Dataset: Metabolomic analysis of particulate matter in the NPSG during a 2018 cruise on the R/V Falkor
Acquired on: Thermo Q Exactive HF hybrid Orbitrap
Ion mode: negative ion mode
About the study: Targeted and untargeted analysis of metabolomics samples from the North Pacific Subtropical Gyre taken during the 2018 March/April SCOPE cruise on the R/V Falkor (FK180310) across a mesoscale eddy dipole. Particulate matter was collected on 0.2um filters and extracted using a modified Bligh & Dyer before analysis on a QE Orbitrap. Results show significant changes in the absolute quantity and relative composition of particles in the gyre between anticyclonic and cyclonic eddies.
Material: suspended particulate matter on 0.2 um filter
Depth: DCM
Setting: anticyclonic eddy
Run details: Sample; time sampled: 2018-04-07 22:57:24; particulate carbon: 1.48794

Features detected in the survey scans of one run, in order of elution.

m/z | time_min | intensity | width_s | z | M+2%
732.001 | 9.25 | 4.1e4 | 16 | - | -
604.997 | 9.25 | 3.9e4 | 9 | - | -
487.495 | 9.25 | 3.3e4 | 18 | - | -
696.997 | 9.25 | 3.2e4 | 15 | - | -
481.990 | 9.25 | 2.8e4 | 8 | - | -
656.004 | 9.25 | 2.4e4 | 7 | - | -
125.945 | 9.26 | 2.6e5 | 22 | - | -
108.919 | 9.26 | 1.6e5 | 21 | - | -
498.991 | 9.26 | 1.3e5 | 12 | - | -
696.665 | 9.26 | 1.1e5 | 12 | - | -
357.982 | 9.26 | 1.1e5 | 18 | - | -
490.490 | 9.26 | 1.0e5 | 13 | - | -
499.657 | 9.26 | 1.0e5 | 12 | - | -
199.970 | 9.26 | 9.0e4 | 22 | - | -
678.331 | 9.26 | 8.3e4 | 12 | - | -
659.998 | 9.26 | 7.8e4 | 12 | - | -
659.332 | 9.26 | 7.3e4 | 12 | - | -
436.488 | 9.26 | 7.2e4 | 13 | - | -
625.993 | 9.26 | 7.0e4 | 11 | 1 | -
232.925 | 9.26 | 6.4e4 | 7 | - | -
500.988 | 9.26 | 5.9e4 | 10 | - | -
543.493 | 9.26 | 5.7e4 | 18 | - | -
553.326 | 9.26 | 5.1e4 | 12 | - | -
599.492 | 9.26 | 5.1e4 | 19 | 1 | -
692.005 | 9.26 | 4.9e4 | 11 | 1 | -
514.994 | 9.26 | 4.7e4 | 16 | - | -
768.001 | 9.26 | 4.5e4 | 6 | - | -
765.339 | 9.26 | 4.5e4 | 13 | - | -
252.974 | 9.26 | 4.3e4 | 21 | - | -
428.319 | 9.26 | 4.2e4 | 9 | - | -
594.499 | 9.26 | 4.0e4 | 20 | - | -
732.666 | 9.26 | 3.9e4 | 10 | - | -
767.335 | 9.26 | 3.6e4 | 15 | - | -
593.501 | 9.26 | 3.5e4 | 8 | - | -
586.663 | 9.26 | 3.3e4 | 13 | - | -
643.662 | 9.26 | 3.2e4 | 14 | - | -
836.341 | 9.26 | 3.1e4 | 7 | - | -
588.660 | 9.26 | 3.0e4 | 7 | - | -
549.998 | 9.26 | 2.9e4 | 11 | - | -
756.504 | 9.26 | 2.8e4 | 9 | - | -
603.666 | 9.26 | 2.7e4 | 9 | - | -
781.675 | 9.26 | 2.7e4 | 9 | 3 | -
359.979 | 9.26 | 2.4e4 | 6 | - | -
822.337 | 9.26 | 2.3e4 | 6 | - | -
307.974 | 9.26 | 2.3e4 | 13 | - | -
554.658 | 9.26 | 2.2e4 | 7 | - | -
132.953 | 9.26 | 2.0e4 | 7 | - | -
288.909 | 9.26 | 2.0e4 | 4 | - | -
197.973 | 9.28 | 4.8e5 | 19 | - | -
160.841 | 9.28 | 4.4e5 | 4 | - | -
144.969 | 9.28 | 4.0e5 | 20 | - | -
838.007 | 9.28 | 2.9e5 | 13 | - | -
836.010 | 9.28 | 2.3e5 | 13 | 1 | -
838.672 | 9.28 | 1.9e5 | 9 | 1 | -
356.983 | 9.28 | 1.9e5 | 16 | - | -
695.334 | 9.28 | 1.8e5 | 11 | 1 | 66
836.676 | 9.28 | 1.8e5 | 10 | 3 | -
355.985 | 9.28 | 1.7e5 | 18 | - | -
840.004 | 9.28 | 1.6e5 | 15 | 1 | 31
694.002 | 9.28 | 1.6e5 | 10 | 1 | 105
354.986 | 9.28 | 1.6e5 | 15 | - | -
839.338 | 9.28 | 1.4e5 | 10 | 1 | 29
91.966 | 9.28 | 1.2e5 | 20 | - | -
515.993 | 9.28 | 1.1e5 | 15 | - | -
498.325 | 9.28 | 1.1e5 | 13 | - | -
331.480 | 9.28 | 1.1e5 | 21 | - | -
597.495 | 9.28 | 1.1e5 | 13 | - | -
464.987 | 9.28 | 1.1e5 | 19 | - | -
517.990 | 9.28 | 1.0e5 | 11 | 1 | 33
785.004 | 9.28 | 1.0e5 | 13 | 1 | 52
488.493 | 9.28 | 8.1e4 | 15 | - | -
835.012 | 9.28 | 7.9e4 | 12 | 3 | -
358.980 | 9.28 | 7.7e4 | 18 | - | -
408.988 | 9.28 | 7.1e4 | 18 | - | -
622.998 | 9.28 | 7.0e4 | 15 | - | -
677.001 | 9.28 | 7.0e4 | 10 | 1 | 66
621.999 | 9.28 | 6.9e4 | 17 | - | -
437.487 | 9.28 | 6.4e4 | 13 | - | -
834.013 | 9.28 | 6.3e4 | 15 | - | -
353.988 | 9.28 | 6.3e4 | 12 | - | -
178.949 | 9.28 | 6.1e4 | 20 | - | -
305.977 | 9.28 | 5.9e4 | 20 | - | -
677.667 | 9.28 | 5.8e4 | 14 | 3 | -
492.487 | 9.28 | 5.6e4 | 16 | 1 | -
782.342 | 9.28 | 5.6e4 | 12 | - | -
551.994 | 9.28 | 5.5e4 | 19 | - | -
496.994 | 9.28 | 5.2e4 | 19 | - | -
642.996 | 9.28 | 4.8e4 | 17 | - | -
804.003 | 9.28 | 4.8e4 | 10 | - | -
838.339 | 9.28 | 4.6e4 | 11 | - | -
781.010 | 9.28 | 4.5e4 | 10 | - | -
466.983 | 9.28 | 4.5e4 | 15 | - | -
570.993 | 9.28 | 4.3e4 | 22 | - | -
568.996 | 9.28 | 4.2e4 | 14 | - | -
838.505 | 9.28 | 4.1e4 | 11 | 1 | -
427.654 | 9.28 | 4.0e4 | 20 | - | -
426.323 | 9.28 | 3.7e4 | 16 | - | -
545.490 | 9.28 | 3.6e4 | 11 | 1 | -
587.330 | 9.28 | 3.5e4 | 15 | - | -
818.342 | 9.28 | 3.3e4 | 9 | - | -
